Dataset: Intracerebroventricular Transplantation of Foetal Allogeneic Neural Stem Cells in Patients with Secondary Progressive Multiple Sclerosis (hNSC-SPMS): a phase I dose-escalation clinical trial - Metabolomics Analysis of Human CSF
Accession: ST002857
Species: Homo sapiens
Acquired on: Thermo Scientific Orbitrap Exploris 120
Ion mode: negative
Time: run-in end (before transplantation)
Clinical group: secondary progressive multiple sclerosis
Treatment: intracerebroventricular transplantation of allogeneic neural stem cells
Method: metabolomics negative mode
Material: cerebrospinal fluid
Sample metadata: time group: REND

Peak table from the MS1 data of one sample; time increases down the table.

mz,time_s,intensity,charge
648.1277,143,2.7e5,-
536.3809,143,2.3e5,-
444.2446,143,1.4e5,-
135.8948,143,1.2e5,-
147.9589,143,1.1e5,-
199.1704,143,1.1e5,-
401.1408,143,1.1e5,-
485.2708,143,9.7e4,-
342.1725,143,9.2e4,-
821.1167,143,8.2e4,-
241.0722,143,8.1e4,-
409.2725,143,7.1e5,-
136.8632,143,3.8e5,-
793.1678,143,1.3e5,-
433.3171,143,8.9e5,1
134.8661,143,4.9e5,-
419.3016,143,4.6e5,-
649.0892,143,2.3e5,-
673.1493,143,1.1e5,-
519.1036,144,1.2e6,1
450.0929,144,1.1e6,-
118.9328,144,8.7e5,-
647.1275,144,4.6e5,-
99.9257,144,3.6e5,-
579.1249,144,2.0e5,-
159.0663,144,1.4e5,-
595.1016,144,8.2e5,-
74.9908,144,7.1e5,-
169.0343,144,6.8e5,-
247.0440,144,4.2e5,-
212.0459,144,2.6e5,-
721.1282,144,2.2e5,-
512.3621,144,1.8e5,-
112.9550,144,1.6e5,-
285.2435,144,1.6e5,-
649.1246,144,1.3e5,-
261.9845,144,1.3e5,-
820.5624,144,1.3e5,-
88.0040,144,1.1e5,-
669.1751,144,2.6e5,1
672.1490,144,1.7e5,-
92.0215,144,1.7e5,-
160.0378,144,1.5e5,-
431.3015,144,1.2e6,1
407.2569,144,6.2e5,-
112.9881,144,2.1e5,-
100.9335,144,1.9e5,-
216.8538,145,9.1e5,-
417.2856,145,4.4e5,-
596.1021,145,4.4e5,1
125.9003,145,2.9e5,-
393.1044,145,2.6e5,-
433.0664,145,1.2e6,-
503.0651,145,1.1e6,-
523.1164,145,1.1e6,-
445.0848,145,9.9e5,-
303.0026,145,5.8e5,-
581.0313,145,3.7e5,-
349.0552,145,2.9e5,-
377.2903,145,1.7e5,-
65.0145,145,5.9e5,-
437.0249,145,1.4e6,-
581.1039,145,1.3e6,1
495.0488,145,1.0e6,1
453.0362,145,9.4e5,-
305.9636,145,7.4e5,-
467.0540,145,5.1e5,-
232.9246,145,4.7e5,-
639.0322,145,3.8e5,-
629.1252,145,3.5e5,-
525.0598,145,1.6e5,-
387.0608,146,5.0e5,-
466.0893,146,4.6e5,-
662.0557,146,2.6e5,-
645.0658,146,2.6e5,-
795.3339,146,1.2e5,-
583.0287,146,4.5e5,-
242.0599,146,3.9e5,-
787.0502,146,3.7e5,-
858.0935,146,3.0e5,-
821.1164,146,2.5e5,1
860.0905,146,2.2e5,-
505.0513,146,5.7e5,-
661.0245,146,3.2e5,-
166.0468,146,3.1e5,-
785.0536,146,2.8e5,-
507.0485,146,1.8e5,-
138.8602,146,1.3e5,-
92.0216,147,8.5e5,-
74.9908,147,8.2e5,-
205.1597,147,6.3e5,-
150.0129,147,6.1e5,-
136.8631,147,3.9e5,-
93.0013,147,3.1e5,-
390.0936,147,2.8e5,-
243.0533,147,2.6e5,-
168.0446,147,2.1e5,-
727.1421,147,2.1e5,-
774.2041,147,1.6e5,-
300.0257,147,6.8e5,-
301.0231,147,4.8e5,-
156.9446,147,4.0e5,-
227.0589,147,3.7e5,-
782.0953,147,3.4e5,-
317.0545,147,2.5e5,-
359.0840,147,2.4e5,-
773.2043,147,1.8e5,-
465.3075,147,1.8e5,-
603.0894,147,9.6e5,-
657.0296,147,9.4e5,-
134.8648,147,9.3e5,-
510.0643,147,7.5e5,-
241.0390,147,5.9e5,-
226.0616,147,5.1e5,-
783.0933,147,3.9e5,1
726.1785,147,3.6e5,-
537.1140,147,2.2e5,-
135.8948,147,1.9e5,-
66.0098,147,1.2e5,-
573.0909,147,1.2e6,1
743.1936,147,1.2e6,1
167.0397,147,5.3e5,-
656.0692,147,2.6e5,-
771.1878,147,1.8e5,-
774.5443,147,1.6e5,-
509.1009,148,1.4e6,1
433.0665,148,1.3e6,-
725.1421,148,1.1e6,1
527.0909,148,1.1e6,-
745.1182,148,9.4e5,1
523.0622,148,8.7e5,1
503.0658,148,6.6e5,-
302.0053,148,5.4e5,-
781.0953,148,4.4e5,-
560.0391,148,3.5e5,-
507.1216,148,1.8e5,-
743.5426,148,1.7e5,-
167.0201,148,1.3e5,-
407.2569,148,1.1e6,-
431.3015,148,7.9e5,-
421.3092,148,4.2e5,-
561.0359,148,3.9e5,-
655.0684,148,3.7e5,-
597.0813,148,3.6e5,1
506.0511,148,3.6e5,-
409.2541,148,3.1e5,-
734.0639,148,2.6e5,-
422.3125,148,2.1e5,-
159.9425,148,2.0e5,-
576.0887,148,1.9e5,-
134.8947,148,1.0e6,-
80.9168,148,5.1e5,-
883.3500,148,4.1e5,-
93.0199,148,2.2e5,-
214.8593,148,1.2e5,-
529.4658,148,3.1e5,-
431.3379,148,2.8e5,-
731.0668,149,1.1e6,1
445.3535,149,9.3e5,1
822.1166,149,2.1e5,1
507.0309,149,1.8e5,-
845.6104,149,1.4e5,-
857.0927,149,3.6e5,1
431.0328,149,2.6e5,-
954.1225,149,1.3e5,-
451.2915,149,1.1e5,-
427.0674,149,5.0e5,1
659.0271,149,2.1e5,-
785.0537,149,1.9e5,-
660.0269,149,1.7e5,-
777.1999,149,1.2e5,-
525.2012,149,1.0e5,-
316.0568,149,4.4e5,-
450.0927,149,3.4e5,1
317.0546,149,3.0e5,-
301.0410,149,2.2e5,-
357.0682,149,1.8e5,-
586.0577,149,1.4e5,-
787.0511,149,1.3e5,-
426.1874,149,9.4e4,-
119.0350,149,6.8e4,-
463.1132,150,2.4e5,-
583.0836,150,1.9e5,-
117.9327,150,1.8e5,-
467.1234,150,1.8e5,-
776.2022,150,1.5e5,-
932.1307,150,1.4e5,-
569.0679,150,1.1e5,-
436.1004,150,9.2e4,-
179.0563,150,9.2e4,-
306.2014,150,2.8e5,-
792.5758,150,2.2e5,-
284.2676,150,8.8e4,-
391.0910,150,8.3e4,-
876.1449,150,6.9e4,-
850.4906,150,6.8e4,-
271.2279,150,3.4e5,-
403.3247,150,1.5e5,-
293.1793,150,9.9e4,-
535.4025,150,9.8e4,-
